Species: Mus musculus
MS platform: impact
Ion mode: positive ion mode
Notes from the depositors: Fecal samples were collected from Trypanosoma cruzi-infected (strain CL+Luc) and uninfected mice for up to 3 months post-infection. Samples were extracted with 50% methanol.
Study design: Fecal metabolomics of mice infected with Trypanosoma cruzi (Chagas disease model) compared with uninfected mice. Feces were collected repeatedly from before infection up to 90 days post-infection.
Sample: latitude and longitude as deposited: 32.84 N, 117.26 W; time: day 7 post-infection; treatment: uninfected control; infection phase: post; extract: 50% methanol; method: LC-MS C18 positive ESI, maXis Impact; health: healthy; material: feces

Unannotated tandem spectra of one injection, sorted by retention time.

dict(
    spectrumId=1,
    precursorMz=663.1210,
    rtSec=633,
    ions=[(117.096, 7), (175.137, 6), (389.252, 7), (402.262, 5), (409.268, 5), (431.280, 5), (433.278, 6), (438.291, 5), (447.294, 8), (467.312, 6), (489.325, 6), (491.320, 6), (496.335, 5), (505.336, 8), (518.346, 4), (563.379, 5), (621.418, 6), (663.120, 100)]
)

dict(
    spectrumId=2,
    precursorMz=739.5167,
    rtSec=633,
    ions=[(99.086, 41), (117.096, 86), (151.090, 29), (157.127, 45), (175.138, 60), (233.179, 48), (389.253, 43), (447.295, 41), (505.338, 32), (563.376, 34), (621.421, 34), (679.463, 34), (725.474, 34), (735.824, 45), (736.162, 66), (736.251, 42), (736.497, 100), (737.500, 48)]
)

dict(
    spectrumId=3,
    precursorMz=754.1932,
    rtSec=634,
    ions=[(115.080, 49), (117.097, 100), (157.128, 56), (175.138, 87), (233.178, 65), (389.255, 59), (447.294, 78), (454.287, 39), (505.336, 61), (563.380, 56), (621.420, 53), (679.462, 58), (711.452, 48), (737.504, 65), (738.503, 39), (750.502, 73), (750.838, 85), (751.171, 59)]
)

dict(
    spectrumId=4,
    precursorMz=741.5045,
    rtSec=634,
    ions=[(99.085, 5), (117.097, 9), (157.126, 6), (175.138, 5), (389.252, 5), (403.252, 6), (432.270, 5), (438.290, 5), (447.294, 7), (461.293, 4), (490.314, 5), (505.336, 5), (548.355, 5), (563.380, 6), (679.460, 5), (725.470, 5), (737.507, 6), (741.504, 100)]
)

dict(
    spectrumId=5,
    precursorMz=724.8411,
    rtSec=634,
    ions=[(99.086, 29), (115.081, 38), (117.096, 61), (157.127, 36), (175.136, 46), (233.178, 27), (419.264, 24), (447.295, 28), (497.320, 24), (505.335, 29), (563.381, 30), (621.416, 27), (679.460, 28), (721.153, 24), (721.489, 100), (721.823, 88), (722.154, 45), (722.491, 36)]
)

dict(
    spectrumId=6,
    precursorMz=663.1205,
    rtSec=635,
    ions=[(117.096, 6), (175.137, 4), (389.252, 6), (402.264, 4), (409.271, 5), (431.281, 5), (433.279, 6), (438.292, 4), (447.295, 8), (460.306, 6), (489.326, 5), (491.322, 5), (505.336, 7), (549.363, 5), (563.378, 5), (607.402, 5), (621.421, 5), (663.120, 100)]
)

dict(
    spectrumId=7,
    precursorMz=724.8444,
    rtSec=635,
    ions=[(87.050, 41), (99.086, 38), (115.079, 44), (117.096, 100), (175.137, 78), (439.281, 38), (447.294, 44), (468.301, 35), (505.337, 47), (621.422, 50), (679.461, 41), (681.446, 38), (709.477, 33), (721.150, 35), (721.485, 80), (721.821, 93), (722.156, 43), (722.484, 37)]
)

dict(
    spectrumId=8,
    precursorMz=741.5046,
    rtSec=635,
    ions=[(117.096, 7), (157.127, 5), (175.138, 5), (389.254, 6), (409.270, 6), (447.296, 7), (461.294, 6), (490.315, 5), (505.336, 8), (519.337, 5), (548.356, 5), (563.380, 5), (621.419, 6), (679.463, 6), (725.475, 5), (737.499, 5), (738.504, 5), (741.505, 100)]
)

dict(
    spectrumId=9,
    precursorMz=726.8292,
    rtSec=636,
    ions=[(99.085, 4), (117.096, 7), (157.127, 5), (175.138, 8), (381.239, 5), (389.252, 4), (438.291, 4), (439.280, 6), (447.295, 7), (467.308, 4), (468.302, 5), (505.337, 5), (563.376, 6), (679.463, 5), (681.444, 4), (724.993, 5), (725.241, 8), (726.829, 100)]
)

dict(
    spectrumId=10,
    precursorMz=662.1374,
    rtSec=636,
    ions=[(117.096, 68), (175.138, 49), (375.240, 53), (380.248, 48), (389.253, 84), (409.270, 48), (431.285, 66), (433.281, 62), (438.290, 58), (447.294, 100), (460.303, 53), (489.325, 56), (491.322, 65), (505.337, 89), (549.366, 63), (563.378, 66), (607.404, 64), (621.419, 81)]
)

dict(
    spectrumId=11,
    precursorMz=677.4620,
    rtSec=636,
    ions=[(117.097, 7), (175.137, 5), (361.223, 4), (389.252, 6), (409.269, 5), (419.264, 4), (424.274, 4), (438.291, 4), (447.295, 6), (453.296, 5), (467.312, 4), (477.307, 4), (482.316, 4), (505.334, 6), (563.378, 5), (621.418, 7), (651.432, 4), (677.461, 100)]
)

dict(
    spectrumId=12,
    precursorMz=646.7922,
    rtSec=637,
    ions=[(117.096, 60), (175.137, 39), (313.203, 30), (380.249, 44), (389.254, 70), (409.269, 42), (438.289, 63), (438.792, 31), (447.296, 100), (448.299, 30), (467.313, 49), (496.333, 42), (505.336, 82), (563.377, 76), (621.420, 68), (643.437, 39), (643.773, 47), (644.113, 34)]
)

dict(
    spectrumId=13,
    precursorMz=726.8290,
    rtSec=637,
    ions=[(117.096, 7), (175.138, 6), (381.244, 5), (389.254, 6), (409.268, 6), (410.260, 8), (439.282, 5), (447.296, 7), (468.304, 7), (497.322, 7), (505.337, 6), (526.343, 5), (555.365, 5), (563.378, 7), (621.420, 5), (679.461, 6), (725.239, 6), (726.829, 100)]
)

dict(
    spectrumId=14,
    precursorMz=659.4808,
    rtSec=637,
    ions=[(117.096, 100), (175.137, 75), (375.239, 59), (389.253, 74), (402.262, 57), (431.284, 67), (433.280, 88), (438.291, 51), (447.295, 99), (460.304, 78), (489.326, 71), (491.320, 81), (505.336, 88), (549.361, 60), (563.378, 61), (607.404, 58), (621.420, 83), (656.689, 53)]
)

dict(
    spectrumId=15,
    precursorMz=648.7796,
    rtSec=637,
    ions=[(117.096, 11), (175.138, 7), (313.202, 8), (351.228, 8), (380.249, 10), (389.254, 14), (409.269, 12), (438.290, 13), (438.791, 6), (447.296, 21), (467.311, 13), (467.815, 6), (496.332, 10), (505.336, 14), (525.355, 6), (563.377, 13), (621.418, 14), (648.779, 100)]
)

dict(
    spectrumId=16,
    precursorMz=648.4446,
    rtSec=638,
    ions=[(117.096, 6), (175.138, 5), (313.202, 4), (331.212, 4), (380.250, 5), (389.254, 9), (409.269, 6), (409.771, 4), (438.291, 7), (447.295, 12), (467.313, 7), (467.814, 4), (496.332, 5), (505.337, 9), (525.353, 4), (563.377, 8), (621.418, 9), (648.444, 100)]
)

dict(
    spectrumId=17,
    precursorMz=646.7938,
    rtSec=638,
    ions=[(117.096, 58), (175.137, 33), (233.180, 33), (380.250, 42), (389.255, 82), (409.269, 57), (409.772, 31), (438.291, 54), (447.294, 100), (448.298, 29), (467.312, 55), (467.814, 31), (496.331, 43), (505.336, 80), (525.353, 31), (563.378, 69), (621.422, 76), (622.426, 30)]
)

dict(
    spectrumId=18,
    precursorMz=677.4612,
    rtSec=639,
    ions=[(117.096, 11), (175.137, 7), (233.180, 5), (313.201, 5), (380.250, 5), (389.253, 6), (409.268, 7), (424.274, 5), (438.292, 5), (447.293, 8), (467.310, 6), (482.318, 5), (496.330, 6), (505.338, 5), (563.373, 5), (621.422, 7), (651.431, 5), (677.461, 100)]
)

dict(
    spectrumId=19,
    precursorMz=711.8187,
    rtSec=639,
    ions=[(117.096, 6), (175.138, 4), (389.254, 4), (405.249, 4), (417.268, 4), (438.292, 4), (446.287, 3), (447.296, 6), (467.311, 3), (475.310, 4), (504.328, 5), (505.336, 5), (533.347, 4), (563.378, 5), (621.419, 4), (679.463, 5), (695.459, 4), (711.820, 100)]
)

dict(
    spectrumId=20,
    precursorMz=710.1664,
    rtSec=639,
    ions=[(99.086, 49), (117.096, 100), (157.128, 51), (175.136, 55), (233.178, 56), (389.252, 54), (405.246, 46), (417.267, 56), (438.292, 55), (446.290, 53), (447.295, 90), (467.310, 46), (475.310, 48), (505.336, 71), (563.378, 65), (621.419, 77), (679.462, 72), (695.453, 52)]
)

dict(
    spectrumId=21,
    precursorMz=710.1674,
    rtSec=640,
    ions=[(115.080, 45), (117.096, 100), (175.138, 76), (389.254, 54), (405.249, 52), (409.272, 50), (417.268, 46), (438.293, 45), (446.288, 45), (447.294, 82), (463.289, 44), (467.313, 45), (475.310, 54), (504.331, 49), (505.336, 61), (563.377, 63), (621.420, 59), (679.461, 64)]
)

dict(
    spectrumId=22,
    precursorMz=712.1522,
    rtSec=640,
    ions=[(117.096, 8), (175.139, 6), (388.247, 5), (389.254, 7), (405.247, 6), (409.270, 6), (417.268, 7), (438.290, 6), (446.289, 9), (447.294, 8), (475.310, 7), (504.330, 6), (505.337, 7), (533.352, 6), (563.375, 5), (621.418, 6), (679.462, 8), (712.154, 100)]
)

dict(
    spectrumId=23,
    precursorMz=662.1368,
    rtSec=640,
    ions=[(117.096, 81), (175.138, 65), (375.237, 54), (389.253, 100), (402.263, 55), (409.268, 70), (431.283, 93), (433.279, 74), (438.293, 59), (447.295, 89), (460.303, 77), (489.324, 54), (491.321, 79), (505.336, 77), (549.364, 47), (563.376, 75), (607.402, 65), (621.421, 92)]
)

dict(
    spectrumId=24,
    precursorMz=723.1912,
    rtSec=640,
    ions=[(117.097, 99), (175.137, 82), (389.255, 56), (409.271, 57), (438.289, 66), (439.282, 74), (447.296, 81), (467.310, 58), (468.304, 76), (497.324, 76), (505.336, 83), (563.378, 52), (621.419, 64), (679.458, 82), (697.144, 66), (720.815, 99), (721.150, 100), (721.484, 95)]
)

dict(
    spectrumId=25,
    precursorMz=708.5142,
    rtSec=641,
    ions=[(117.096, 100), (175.137, 74), (389.253, 67), (409.271, 55), (417.268, 55), (438.289, 61), (446.287, 95), (447.295, 78), (467.312, 55), (475.309, 58), (504.330, 55), (505.336, 93), (563.377, 66), (621.422, 66), (679.464, 77), (695.457, 63), (706.478, 56), (706.812, 52)]
)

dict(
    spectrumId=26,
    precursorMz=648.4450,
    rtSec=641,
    ions=[(117.096, 5), (175.138, 3), (313.202, 3), (351.228, 3), (380.249, 5), (389.253, 8), (409.271, 6), (438.291, 7), (438.793, 4), (447.295, 10), (467.312, 6), (467.815, 3), (496.334, 5), (505.336, 8), (525.355, 3), (563.380, 8), (621.420, 8), (648.446, 100)]
)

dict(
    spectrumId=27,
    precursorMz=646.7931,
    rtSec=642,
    ions=[(117.096, 49), (175.138, 39), (313.202, 30), (380.250, 41), (389.254, 79), (409.270, 59), (438.290, 57), (438.793, 29), (447.295, 100), (448.300, 27), (467.312, 48), (467.813, 28), (496.332, 39), (505.337, 86), (525.351, 28), (563.378, 74), (621.420, 77), (622.427, 33)]
)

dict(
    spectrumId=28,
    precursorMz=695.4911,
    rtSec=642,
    ions=[(117.096, 100), (157.127, 56), (175.138, 85), (389.254, 62), (395.255, 64), (409.269, 63), (419.264, 77), (424.277, 58), (438.292, 58), (447.295, 86), (453.298, 56), (505.339, 76), (563.377, 62), (593.388, 58), (621.418, 70), (651.430, 64), (679.462, 93), (692.471, 86)]
)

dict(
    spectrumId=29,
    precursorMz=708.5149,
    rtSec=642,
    ions=[(117.096, 100), (175.138, 91), (389.252, 58), (409.270, 54), (417.268, 63), (438.294, 54), (446.288, 71), (447.295, 81), (475.311, 63), (504.329, 55), (505.337, 87), (563.377, 61), (621.419, 64), (679.461, 74), (695.458, 59), (706.144, 62), (706.473, 58), (706.810, 59)]
)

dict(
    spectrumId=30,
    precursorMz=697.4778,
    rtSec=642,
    ions=[(117.096, 9), (380.250, 6), (389.254, 8), (395.255, 6), (409.270, 6), (419.265, 6), (424.275, 7), (438.292, 6), (447.295, 9), (453.295, 7), (467.313, 6), (482.317, 8), (505.335, 7), (563.378, 7), (621.420, 7), (651.432, 7), (679.461, 8), (697.478, 100)]
)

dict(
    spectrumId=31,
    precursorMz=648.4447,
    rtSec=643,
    ions=[(117.096, 5), (175.138, 3), (313.201, 3), (380.250, 4), (389.254, 8), (409.271, 6), (438.291, 7), (447.295, 10), (467.313, 6), (496.332, 4), (505.336, 8), (525.354, 4), (563.379, 7), (621.419, 8), (645.429, 4), (645.678, 5), (645.931, 4), (648.445, 100)]
)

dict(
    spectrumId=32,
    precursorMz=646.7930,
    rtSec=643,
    ions=[(117.096, 44), (175.137, 38), (233.178, 26), (313.203, 30), (380.249, 43), (389.253, 74), (409.270, 54), (438.291, 60), (438.792, 28), (447.296, 100), (467.311, 49), (496.332, 45), (496.832, 26), (505.337, 78), (525.356, 32), (563.378, 70), (621.419, 81), (622.422, 28)]
)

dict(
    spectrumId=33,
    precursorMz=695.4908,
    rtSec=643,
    ions=[(117.096, 100), (175.138, 76), (233.180, 52), (389.254, 79), (395.253, 54), (409.269, 61), (419.263, 75), (438.291, 53), (447.295, 93), (453.296, 57), (477.304, 62), (482.318, 60), (505.337, 84), (535.346, 56), (563.376, 68), (621.419, 79), (651.433, 55), (679.459, 78)]
)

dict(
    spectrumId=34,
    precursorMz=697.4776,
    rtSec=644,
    ions=[(117.097, 7), (389.255, 7), (395.253, 6), (409.269, 7), (419.263, 6), (424.275, 7), (438.292, 8), (447.295, 8), (453.296, 7), (467.312, 6), (477.306, 5), (482.316, 6), (505.334, 6), (563.377, 6), (621.420, 8), (651.431, 6), (679.461, 8), (697.478, 100)]
)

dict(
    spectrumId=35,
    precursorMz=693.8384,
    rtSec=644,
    ions=[(117.096, 97), (175.138, 77), (389.253, 96), (395.255, 65), (409.271, 73), (419.265, 74), (424.275, 84), (447.296, 100), (453.295, 89), (477.306, 64), (482.315, 67), (505.337, 89), (511.339, 81), (563.377, 86), (593.385, 62), (621.420, 85), (651.433, 70), (679.462, 98)]
)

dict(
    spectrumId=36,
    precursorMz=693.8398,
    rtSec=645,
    ions=[(117.096, 82), (175.137, 61), (380.250, 53), (389.253, 71), (409.269, 62), (419.262, 71), (424.275, 62), (447.294, 100), (453.297, 80), (482.316, 69), (505.336, 81), (511.338, 53), (535.346, 56), (563.377, 71), (593.387, 57), (621.419, 97), (651.426, 70), (679.461, 77)]
)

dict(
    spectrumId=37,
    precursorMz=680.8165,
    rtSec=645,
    ions=[(117.095, 25), (438.293, 22), (447.294, 30), (505.336, 28), (518.343, 25), (563.379, 31), (607.407, 25), (621.422, 26), (677.458, 84), (677.711, 100), (677.797, 52), (677.958, 85), (678.130, 29), (678.208, 44), (678.457, 79), (678.702, 59), (678.952, 47), (679.200, 27)]
)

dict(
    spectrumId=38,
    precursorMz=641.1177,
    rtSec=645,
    ions=[(115.079, 27), (117.096, 89), (157.108, 28), (157.128, 27), (175.138, 52), (233.178, 32), (313.203, 23), (380.250, 34), (389.253, 90), (409.271, 55), (438.291, 52), (447.294, 100), (467.313, 41), (496.332, 48), (505.336, 92), (525.351, 23), (563.376, 87), (621.419, 70)]
)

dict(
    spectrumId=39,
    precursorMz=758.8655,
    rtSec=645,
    ions=[(99.086, 51), (117.096, 95), (133.091, 41), (157.126, 53), (175.137, 86), (233.178, 59), (403.253, 43), (461.295, 39), (505.336, 35), (563.373, 38), (679.461, 36), (737.503, 41), (753.496, 38), (755.173, 45), (755.511, 100), (755.840, 80), (756.179, 54), (756.501, 45)]
)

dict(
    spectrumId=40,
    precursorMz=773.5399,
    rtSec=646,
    ions=[(99.086, 60), (115.081, 44), (117.097, 73), (133.091, 43), (157.127, 57), (175.137, 100), (233.177, 56), (389.252, 59), (425.266, 50), (447.295, 47), (505.336, 51), (563.377, 45), (621.421, 45), (737.503, 53), (769.504, 44), (769.844, 52), (770.183, 59), (770.521, 52)]
)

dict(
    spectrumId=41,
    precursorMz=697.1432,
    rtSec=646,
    ions=[(117.096, 7), (389.255, 4), (395.254, 4), (409.269, 4), (419.264, 4), (424.274, 5), (438.291, 5), (447.294, 6), (453.295, 5), (477.306, 3), (482.319, 5), (505.334, 5), (511.337, 4), (563.378, 4), (621.421, 5), (651.430, 3), (679.461, 4), (697.143, 100)]
)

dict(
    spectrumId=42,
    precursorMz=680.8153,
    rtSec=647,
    ions=[(117.097, 45), (175.137, 32), (389.254, 31), (438.289, 30), (460.303, 34), (491.320, 37), (505.337, 34), (563.377, 31), (607.403, 30), (621.422, 32), (665.448, 31), (677.457, 60), (677.710, 100), (677.959, 67), (678.209, 44), (678.455, 57), (678.699, 50), (678.956, 45)]
)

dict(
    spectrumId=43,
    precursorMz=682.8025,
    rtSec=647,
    ions=[(117.096, 8), (389.254, 7), (402.262, 7), (409.270, 10), (431.282, 9), (433.279, 8), (438.290, 9), (447.295, 11), (460.305, 7), (467.312, 7), (489.324, 8), (505.336, 6), (563.378, 7), (621.417, 9), (665.442, 7), (679.454, 10), (680.464, 10), (682.802, 100)]
)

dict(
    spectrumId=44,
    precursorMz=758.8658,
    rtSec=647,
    ions=[(99.086, 42), (115.080, 39), (117.096, 100), (133.092, 36), (157.127, 52), (175.137, 61), (233.179, 56), (447.294, 56), (461.294, 42), (467.311, 36), (490.317, 37), (505.339, 41), (563.374, 41), (621.422, 50), (755.167, 56), (755.510, 67), (755.838, 53), (756.505, 40)]
)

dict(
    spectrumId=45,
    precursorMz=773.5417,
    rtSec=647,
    ions=[(99.086, 54), (115.080, 38), (117.095, 100), (157.127, 40), (175.138, 95), (233.178, 66), (409.273, 44), (438.289, 38), (447.293, 56), (467.309, 45), (505.337, 51), (512.330, 39), (563.379, 39), (621.417, 40), (653.414, 47), (679.467, 44), (769.849, 54), (770.183, 46)]
)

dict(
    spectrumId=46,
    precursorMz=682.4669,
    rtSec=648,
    ions=[(117.096, 5), (380.248, 4), (389.253, 5), (402.261, 5), (431.284, 5), (433.279, 5), (438.290, 5), (447.294, 7), (460.302, 6), (467.312, 5), (489.325, 5), (505.336, 6), (563.375, 5), (621.418, 5), (665.445, 6), (679.458, 6), (680.464, 5), (682.467, 100)]
)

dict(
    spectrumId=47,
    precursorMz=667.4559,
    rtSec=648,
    ions=[(117.097, 6), (175.136, 7), (233.178, 5), (380.249, 10), (389.254, 10), (409.268, 10), (438.289, 9), (447.294, 12), (467.310, 12), (496.333, 8), (505.333, 12), (525.354, 7), (563.378, 10), (621.423, 9), (648.111, 10), (648.445, 10), (648.777, 6), (667.456, 100)]
)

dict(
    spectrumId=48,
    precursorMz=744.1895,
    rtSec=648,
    ions=[(99.087, 45), (115.080, 53), (117.096, 100), (157.127, 58), (175.137, 90), (233.178, 57), (389.252, 44), (410.260, 46), (438.290, 47), (447.292, 53), (505.332, 43), (621.419, 52), (679.460, 48), (739.484, 46), (740.497, 48), (740.832, 76), (741.166, 76), (741.503, 84)]
)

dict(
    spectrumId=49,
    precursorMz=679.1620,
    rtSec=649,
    ions=[(117.097, 95), (175.137, 72), (389.255, 81), (409.269, 85), (431.282, 81), (433.279, 86), (438.288, 84), (447.295, 99), (460.304, 76), (489.324, 75), (491.321, 64), (505.337, 80), (549.360, 64), (563.377, 87), (607.402, 64), (621.417, 73), (665.444, 82), (677.460, 100)]
)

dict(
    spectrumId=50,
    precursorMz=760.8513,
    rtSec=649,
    ions=[(117.096, 7), (151.090, 5), (175.138, 5), (380.248, 5), (389.253, 6), (432.275, 6), (438.288, 5), (447.293, 7), (461.292, 7), (490.315, 7), (496.331, 5), (505.335, 6), (519.334, 6), (563.377, 5), (621.421, 7), (679.460, 5), (737.502, 5), (760.850, 100)]
)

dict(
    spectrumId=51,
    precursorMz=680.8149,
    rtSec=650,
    ions=[(117.096, 82), (175.138, 71), (389.253, 71), (402.262, 62), (409.270, 58), (431.282, 58), (433.279, 75), (438.289, 57), (447.295, 100), (467.311, 54), (491.321, 62), (505.335, 74), (549.363, 69), (563.377, 68), (621.418, 75), (665.447, 68), (677.713, 71), (677.959, 67)]
)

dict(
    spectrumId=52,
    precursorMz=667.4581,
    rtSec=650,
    ions=[(117.096, 7), (175.137, 5), (233.178, 5), (351.230, 5), (380.248, 7), (389.253, 9), (409.268, 10), (438.292, 9), (447.294, 12), (467.311, 8), (467.815, 5), (496.332, 8), (505.336, 11), (525.354, 6), (554.375, 4), (563.377, 9), (621.418, 11), (667.456, 100)]
)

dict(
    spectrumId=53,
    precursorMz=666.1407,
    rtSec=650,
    ions=[(117.097, 78), (175.137, 56), (186.129, 49), (380.248, 66), (389.252, 97), (409.270, 74), (438.292, 75), (447.295, 98), (467.310, 71), (496.331, 60), (505.335, 100), (525.353, 41), (563.377, 92), (621.420, 96), (622.426, 41), (662.787, 60), (663.120, 83), (663.453, 53)]
)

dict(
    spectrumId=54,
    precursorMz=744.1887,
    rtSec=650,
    ions=[(117.096, 100), (157.127, 73), (175.137, 84), (233.178, 51), (389.254, 46), (438.290, 46), (439.282, 50), (447.295, 79), (467.311, 45), (468.303, 49), (497.320, 43), (505.336, 69), (563.380, 50), (621.421, 55), (679.462, 54), (737.502, 51), (740.495, 55), (740.828, 54)]
)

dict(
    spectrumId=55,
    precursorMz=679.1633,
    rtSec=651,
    ions=[(117.096, 76), (175.138, 71), (389.255, 63), (409.271, 59), (431.282, 62), (433.279, 82), (438.291, 63), (447.294, 100), (460.303, 82), (467.310, 66), (489.325, 66), (491.322, 66), (505.337, 77), (563.379, 66), (607.401, 59), (621.419, 79), (665.447, 74), (677.456, 77)]
)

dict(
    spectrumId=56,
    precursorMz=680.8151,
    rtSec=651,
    ions=[(117.097, 100), (175.137, 54), (375.239, 58), (389.253, 72), (409.270, 58), (431.281, 56), (433.278, 64), (438.290, 55), (447.294, 90), (460.305, 56), (491.321, 58), (505.335, 77), (549.362, 63), (563.377, 74), (607.403, 58), (621.421, 74), (665.442, 72), (677.711, 53)]
)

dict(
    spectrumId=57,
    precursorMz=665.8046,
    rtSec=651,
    ions=[(117.096, 72), (175.137, 53), (313.201, 33), (380.249, 53), (389.253, 91), (409.271, 64), (438.291, 85), (438.790, 40), (447.295, 100), (467.311, 75), (467.812, 33), (496.332, 56), (496.835, 32), (505.336, 89), (525.353, 40), (563.378, 73), (621.419, 95), (622.422, 32)]
)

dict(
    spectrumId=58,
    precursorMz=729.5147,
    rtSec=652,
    ions=[(117.096, 100), (157.125, 39), (175.137, 65), (389.253, 38), (405.246, 40), (446.288, 38), (447.294, 51), (467.309, 43), (475.306, 43), (504.332, 47), (505.335, 53), (533.350, 43), (563.378, 43), (621.416, 51), (679.457, 55), (726.163, 44), (726.493, 74), (727.476, 49)]
)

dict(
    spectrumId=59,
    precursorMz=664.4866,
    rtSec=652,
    ions=[(117.096, 64), (175.138, 33), (313.202, 33), (351.230, 26), (380.250, 51), (389.253, 71), (409.270, 74), (409.771, 37), (438.291, 81), (447.294, 100), (467.311, 65), (467.813, 38), (496.333, 51), (496.835, 29), (505.336, 85), (525.353, 42), (563.375, 71), (621.418, 75)]
)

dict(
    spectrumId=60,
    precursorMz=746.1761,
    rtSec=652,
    ions=[(117.095, 7), (175.137, 6), (389.252, 6), (409.269, 6), (410.261, 5), (438.286, 6), (439.278, 7), (447.294, 6), (467.312, 6), (468.301, 7), (497.323, 6), (505.336, 6), (526.342, 5), (563.376, 6), (679.461, 6), (737.504, 6), (739.483, 6), (746.176, 100)]
)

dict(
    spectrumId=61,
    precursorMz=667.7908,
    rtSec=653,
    ions=[(117.096, 6), (175.137, 4), (380.248, 6), (389.253, 8), (409.268, 7), (438.290, 8), (438.792, 4), (447.295, 11), (467.311, 7), (467.812, 4), (496.331, 6), (505.336, 9), (525.353, 4), (554.373, 3), (563.376, 8), (621.420, 8), (622.422, 3), (667.791, 100)]
)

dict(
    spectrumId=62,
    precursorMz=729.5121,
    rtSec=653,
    ions=[(117.096, 100), (157.127, 59), (175.137, 62), (389.254, 44), (409.270, 42), (417.267, 41), (438.291, 47), (446.287, 38), (447.292, 66), (463.288, 41), (467.313, 39), (475.307, 55), (504.329, 48), (505.337, 66), (563.374, 59), (637.414, 38), (679.461, 63), (695.454, 43)]
)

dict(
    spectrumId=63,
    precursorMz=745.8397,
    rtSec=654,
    ions=[(117.097, 5), (175.137, 4), (389.253, 4), (409.270, 4), (438.289, 4), (439.280, 4), (447.294, 4), (467.310, 5), (468.299, 5), (497.322, 4), (505.335, 5), (526.343, 4), (563.375, 5), (621.418, 3), (679.460, 4), (737.502, 5), (739.486, 3), (745.841, 100)]
)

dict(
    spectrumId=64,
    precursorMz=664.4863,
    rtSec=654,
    ions=[(117.096, 47), (175.138, 45), (186.128, 31), (313.202, 31), (331.212, 34), (351.228, 30), (380.248, 66), (389.253, 79), (409.270, 73), (438.290, 77), (438.792, 32), (447.295, 100), (467.310, 76), (496.331, 55), (505.336, 73), (525.350, 44), (563.376, 82), (621.417, 86)]
)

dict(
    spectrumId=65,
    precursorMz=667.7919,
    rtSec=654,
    ions=[(117.096, 5), (175.137, 4), (313.203, 3), (380.249, 5), (389.253, 8), (409.270, 7), (409.771, 3), (438.290, 8), (438.793, 3), (447.294, 10), (467.311, 7), (467.812, 4), (496.333, 6), (505.336, 8), (525.354, 4), (563.378, 8), (621.419, 8), (667.792, 100)]
)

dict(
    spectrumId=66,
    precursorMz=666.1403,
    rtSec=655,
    ions=[(117.096, 55), (175.138, 46), (186.129, 28), (313.201, 39), (380.249, 41), (389.254, 78), (409.270, 67), (438.291, 70), (438.793, 30), (447.295, 100), (467.313, 59), (496.334, 59), (496.833, 31), (505.336, 79), (525.353, 36), (563.379, 79), (621.419, 86), (622.420, 29)]
)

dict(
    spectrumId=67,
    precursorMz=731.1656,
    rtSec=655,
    ions=[(117.096, 4), (175.137, 4), (380.248, 4), (388.247, 4), (389.251, 4), (409.270, 4), (417.269, 4), (438.291, 4), (446.288, 5), (447.296, 6), (475.308, 4), (504.330, 4), (505.338, 4), (563.377, 4), (621.417, 4), (679.462, 4), (695.455, 3), (731.166, 100)]
)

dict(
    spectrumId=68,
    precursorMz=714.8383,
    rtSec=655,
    ions=[(117.096, 100), (157.127, 47), (175.137, 78), (389.254, 58), (419.264, 59), (424.277, 68), (447.293, 79), (453.296, 58), (467.312, 46), (482.315, 52), (505.337, 67), (593.389, 49), (621.419, 74), (667.462, 49), (679.462, 58), (709.473, 59), (711.817, 54), (712.153, 48)]
)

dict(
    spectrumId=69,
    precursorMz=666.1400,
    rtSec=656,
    ions=[(117.096, 53), (175.138, 36), (331.213, 27), (380.250, 42), (389.254, 78), (409.270, 64), (438.291, 67), (438.793, 32), (447.295, 100), (467.312, 55), (467.812, 33), (496.331, 49), (496.834, 26), (505.336, 78), (525.353, 37), (563.378, 74), (621.419, 84), (622.422, 27)]
)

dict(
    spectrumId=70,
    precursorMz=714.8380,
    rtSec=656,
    ions=[(117.097, 100), (157.126, 55), (175.137, 86), (389.253, 62), (409.270, 56), (419.264, 55), (438.290, 63), (447.294, 68), (453.294, 64), (477.306, 59), (482.316, 56), (505.338, 57), (511.339, 63), (563.379, 69), (621.420, 69), (651.426, 59), (679.459, 70), (709.472, 61)]
)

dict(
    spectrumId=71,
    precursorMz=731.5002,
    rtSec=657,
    ions=[(117.096, 6), (175.138, 6), (388.247, 5), (389.253, 6), (405.248, 5), (417.267, 6), (438.292, 6), (446.290, 6), (447.294, 9), (475.309, 7), (475.811, 5), (504.330, 6), (505.336, 8), (533.351, 5), (563.376, 6), (621.417, 7), (679.459, 5), (731.501, 100)]
)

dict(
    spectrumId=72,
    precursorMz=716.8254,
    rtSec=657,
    ions=[(117.096, 7), (389.252, 7), (395.256, 6), (424.274, 7), (438.292, 7), (447.294, 7), (453.297, 8), (467.312, 7), (482.318, 9), (496.332, 6), (505.337, 6), (511.339, 7), (679.460, 6), (709.475, 6), (713.985, 6), (714.233, 8), (714.486, 9), (716.826, 100)]
)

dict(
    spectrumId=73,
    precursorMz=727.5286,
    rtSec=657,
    ions=[(117.096, 88), (175.138, 67), (388.247, 63), (389.253, 59), (409.267, 72), (438.290, 64), (446.289, 85), (447.293, 100), (467.310, 62), (475.310, 61), (505.333, 58), (533.352, 54), (563.376, 67), (621.420, 67), (679.464, 75), (695.455, 61), (725.492, 83), (725.823, 85)]
)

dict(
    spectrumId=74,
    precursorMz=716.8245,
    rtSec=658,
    ions=[(117.096, 7), (395.255, 6), (409.270, 5), (419.264, 5), (424.276, 6), (438.291, 6), (447.293, 8), (453.294, 9), (467.311, 5), (482.317, 7), (505.336, 5), (511.335, 5), (621.421, 6), (679.463, 7), (709.468, 7), (714.232, 5), (714.484, 6), (716.825, 100)]
)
